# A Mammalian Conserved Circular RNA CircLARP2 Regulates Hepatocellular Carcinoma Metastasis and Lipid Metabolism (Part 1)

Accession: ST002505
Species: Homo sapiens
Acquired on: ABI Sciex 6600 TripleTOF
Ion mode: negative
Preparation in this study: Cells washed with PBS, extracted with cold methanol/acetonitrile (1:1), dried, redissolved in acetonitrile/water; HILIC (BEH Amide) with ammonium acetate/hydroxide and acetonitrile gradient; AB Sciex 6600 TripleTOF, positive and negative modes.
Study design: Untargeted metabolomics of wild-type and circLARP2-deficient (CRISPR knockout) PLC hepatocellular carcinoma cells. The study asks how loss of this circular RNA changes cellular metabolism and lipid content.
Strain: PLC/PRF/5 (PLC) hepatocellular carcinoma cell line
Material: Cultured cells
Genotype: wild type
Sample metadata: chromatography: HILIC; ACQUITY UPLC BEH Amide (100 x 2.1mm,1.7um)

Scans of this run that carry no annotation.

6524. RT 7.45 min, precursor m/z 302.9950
 m/z (Th) Abundance
   78.961       999
   96.967       339
  158.926       203
   42.000       136
  111.018       136
  111.029       136
  282.049       136
   71.015        68
   80.965        68
  102.052        68
  112.040        68
  128.034        68
  130.081        68
  136.959        68
  158.916        68
  171.145        68
  242.017        68

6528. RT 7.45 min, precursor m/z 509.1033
 m/z (Th) Abundance
  171.073       999
  249.054       983
  227.069       788
  215.062       748
  128.036       502
  153.067       376
   86.024       282
  436.169       282
   78.964       188
  119.035       188
  127.087       188
  140.073       188
  160.060       188
  183.074       188
  197.054       188
  231.040       188
  243.023       188
  259.044       188
   96.970        94
  100.034        94
  101.027        94
  120.008        94
  158.023        94
  169.060        94
  203.054        94
  208.078        94
  215.084        94
  250.046        94
  263.019        94
  264.932        94
  272.093        94
  281.021        94
  282.108        94
  293.023        94
  304.055        94
  306.065        94

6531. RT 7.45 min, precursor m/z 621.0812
 m/z (Th) Abundance
  380.008       999
  282.033       214
  604.057       167
  428.017        91
  158.925        78
  402.987        78
  384.985        62
  603.080        62
  619.236        62
   78.961        47
  322.035        47
  362.011        47
  601.239        47
  619.051        47

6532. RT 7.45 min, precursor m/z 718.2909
 m/z (Th) Abundance
  718.281       999
  700.267       295
  599.221       108
  380.016        66
  682.265        65
  581.211        41
  337.164        31
  617.248        31
  621.091        31
  701.268        31
  322.045        21
  474.207        21
  483.212        21
  492.173        21
  492.198        21
  501.223        21
  536.177        21
  536.197        21
  638.240        21
  701.238        21

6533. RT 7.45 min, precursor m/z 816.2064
 m/z (Th) Abundance
  816.195       999
  718.285       199
  738.226       165
  306.070       107
  606.065       107
  700.267       107
  772.201       107
  338.037        80
  701.271        80
  272.086        54
  304.062        54
  337.151        54
  465.111        54
  511.131        54
  543.084        54
  581.221        54
  682.265        54
  719.276        54
  272.100        27
  306.092        27
  355.154        27
  406.025        27
  433.120        27
  433.152        27
  433.170        27
  453.209        27
  467.132        27
  474.207        27
  477.121        27
  509.116        27
  511.109        27
  536.200        27
  543.120        27
  599.204        27
  599.249        27
  603.045        27

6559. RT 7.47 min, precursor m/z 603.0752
 m/z (Th) Abundance
  380.011       999
  603.080       436
  158.926       248
  282.040       245
  362.003        97
  381.988        81
  176.934        54
  399.994        41

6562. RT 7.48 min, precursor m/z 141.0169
 m/z (Th) Abundance
   59.015       999

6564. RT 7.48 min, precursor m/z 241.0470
 m/z (Th) Abundance
   78.961       999
   96.969       534
  123.058       534
   66.033       214
  125.036       214
  153.063       214
   62.964       107
   97.042       107
  120.964       107
  138.040       107
  138.986       107

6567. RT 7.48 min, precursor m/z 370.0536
 m/z (Th) Abundance
   78.960       999
  370.049       664
   96.969       100

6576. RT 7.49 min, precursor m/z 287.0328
 m/z (Th) Abundance
  165.068       999
   78.960       799
  108.044       599
  136.961       599
   96.967       400
   41.997       200
   73.016       200
   74.023       200
  100.006       200
  115.009       200
  171.073       200
  179.047       200
  223.028       200

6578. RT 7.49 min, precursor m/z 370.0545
 m/z (Th) Abundance
   78.959       999
  370.051       696
   96.970       192
  134.043        87
  150.982        66

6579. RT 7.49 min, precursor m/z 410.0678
 m/z (Th) Abundance
  128.036       999
   78.961       215
  171.081       174
  370.054       162
  116.016       148
  116.025       118
   74.010        89
   86.026        89
   84.042        59
   96.967        59
  150.057        59
  151.057        59
  153.067        59
  162.027        59
  203.050        59
  215.068        59
  249.045        59

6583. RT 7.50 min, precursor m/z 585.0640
 m/z (Th) Abundance
  380.013       999
  585.065       505
  171.982       440
  362.000       426
  282.035       424
  158.925       392
  290.089       192
  251.947       106
   78.960        78
  246.018        78
  284.009        78
  300.052        78
  176.939        62
  260.961        62
  343.992        62
  473.048        62
  264.027        47
  363.960        47
  542.049        47

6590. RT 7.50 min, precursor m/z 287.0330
 m/z (Th) Abundance
   78.963       999
  108.044       999
  165.071       749
  100.003       500
  136.967       500
  179.043       500
   42.002       250
   78.948       250
   96.963       250
  128.026       250
  151.052       250
  174.973       250
  223.030       250

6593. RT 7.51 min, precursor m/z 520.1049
 m/z (Th) Abundance
  229.011       999
   96.966       503
  211.003       453
   78.959       209
  138.983       146
  158.926        88
  282.033        59
  300.042        59
  346.053        59
  348.051        59
  370.057        59
  380.013        59

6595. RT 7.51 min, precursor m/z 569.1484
 m/z (Th) Abundance
  323.024       999
  565.038       319
  569.140       170
  322.045        58
  384.985        58
  241.008        57
  320.977        47

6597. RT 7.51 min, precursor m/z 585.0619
 m/z (Th) Abundance
  380.013       999
  158.926       381
  362.005       376
  585.055       372
  282.042       334
  290.086       220
  171.986       195
  284.006       176
  176.934       167
   78.959        93
  542.046        92
  251.942        83
   96.971        53
  300.045        53
  343.989        53
  260.968        43
  264.032        43
  363.970        43
  473.023        43

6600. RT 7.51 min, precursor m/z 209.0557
 m/z (Th) Abundance
   78.961       999
   96.970       297

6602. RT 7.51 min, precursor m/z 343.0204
 m/z (Th) Abundance
  171.009       999
   78.959       855
  212.963       176
  178.883        77
   96.972        62
  292.882        62
  278.852        46

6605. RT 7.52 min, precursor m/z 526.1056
 m/z (Th) Abundance
  526.107       999
   78.961       134
  323.025       134
  483.104       134
  485.083       134
   96.967        89
  111.016        89
  241.008        89
  241.026        89
  259.017        89
  300.048        89
  348.088        89
  414.083        89
  134.048        45
  229.011        45
  272.947        45
  282.028        45
  434.001        45
  434.991        45
  486.070        45

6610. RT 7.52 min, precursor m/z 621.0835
 m/z (Th) Abundance
  322.046       999
  380.014       925
  604.047       131
  282.035       118
  158.923        77
  603.063        69
  323.035        40

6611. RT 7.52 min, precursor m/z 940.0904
 m/z (Th) Abundance
  940.086       999
  380.019       166
  322.040       117
  611.043        76
  621.073        27
  604.054        21
  176.938        16
  158.921        11
  282.026        11
  282.054        11
  300.053        11
  323.040        11
  361.995        11
  384.985        11
  634.041        11
  805.018        11
  922.079        11
  937.142        11

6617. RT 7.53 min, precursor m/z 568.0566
 m/z (Th) Abundance
  324.033       999
  326.029       904
  325.030       833
  323.025       774
   78.960       342
  158.923       256
   96.972       246
  282.035       238
  241.015       125
  385.989       100
  386.995       100
  387.982       100
  406.003       100
  242.019        75
  243.024        75
  322.979        74
   80.963        50
   98.977        50
  210.999        50
  242.004        50
  274.968        50
  281.033        50
  320.975        50
  321.980        50
  327.032        50
  384.985        50
  387.011        50
  403.992        50
  323.980        50

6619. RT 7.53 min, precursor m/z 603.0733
 m/z (Th) Abundance
  380.011       999
  603.070       552
  282.040       260
  158.927       242
  362.009        98
  381.980        94
  384.982        69
   78.960        46

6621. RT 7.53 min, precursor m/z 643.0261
 m/z (Th) Abundance
  382.992       999
  643.021       457
  380.014       345
  625.012       339
  323.030       312
  401.007       287
  606.986       260
  588.978       245
  401.992       193
  364.982       163
  282.038       125
  384.985        78
  444.958        78
  604.071        78
   78.960        58
  158.927        58
  603.070        58
  626.017        58

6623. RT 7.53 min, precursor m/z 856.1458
 m/z (Th) Abundance
  565.049       999
  856.138       464
  727.094       227
  323.032       184
  485.073        80
  259.017        48

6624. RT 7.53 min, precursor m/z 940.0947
 m/z (Th) Abundance
  940.086       999
  611.029        51
  611.057        38
  565.049        16
  856.142        16
  384.980        12
  634.055        12
  727.087        12
  727.113        12
  323.027         9
  805.066         9
  922.083         9
  499.008         6
  612.016         6
  634.020         6
  673.000         6
  805.018         6
  842.135         6
  937.103         6

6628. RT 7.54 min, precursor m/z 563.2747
 m/z (Th) Abundance
  384.982       999
  323.032       868
  402.987       598
  158.925       280
  241.012       261
   96.967       252
  238.895       210
  238.997       210
  300.043       210
   78.958       168
  176.940       168
  272.949       126
  272.956       126
  305.006       126
  318.961       126
  464.948       126
  111.018        84
  148.966        84
  220.983        84
  282.040        84
  300.057        84
  324.028        84
  338.983        84
  362.011        84
  380.003        84
  385.989        84
  403.995        84
  465.951        84
  482.962        84
  142.975        42
  166.981        42
  180.983        42
  208.979        42
  210.995        42
  239.999        42
  257.002        42

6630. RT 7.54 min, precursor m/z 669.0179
 m/z (Th) Abundance
  573.019       999
  323.027       634
  382.994       361
  408.981       205
  609.016       185
  426.998       146
  318.991       117
  565.994       117
  632.994       117
  346.056        87
  384.985        87
  643.027        87
  643.077        87
  651.023        87
  211.001        58
  241.004        58
  324.028        58
  344.980        58
  362.996        58
  382.972        58
  383.999        58
  401.015        58
  401.995        58
  424.956        58
  566.017        58
  574.042        58
  608.981        58
  614.984        58
  642.995        58

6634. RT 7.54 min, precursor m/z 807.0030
 m/z (Th) Abundance
  402.993       999
  482.959        57
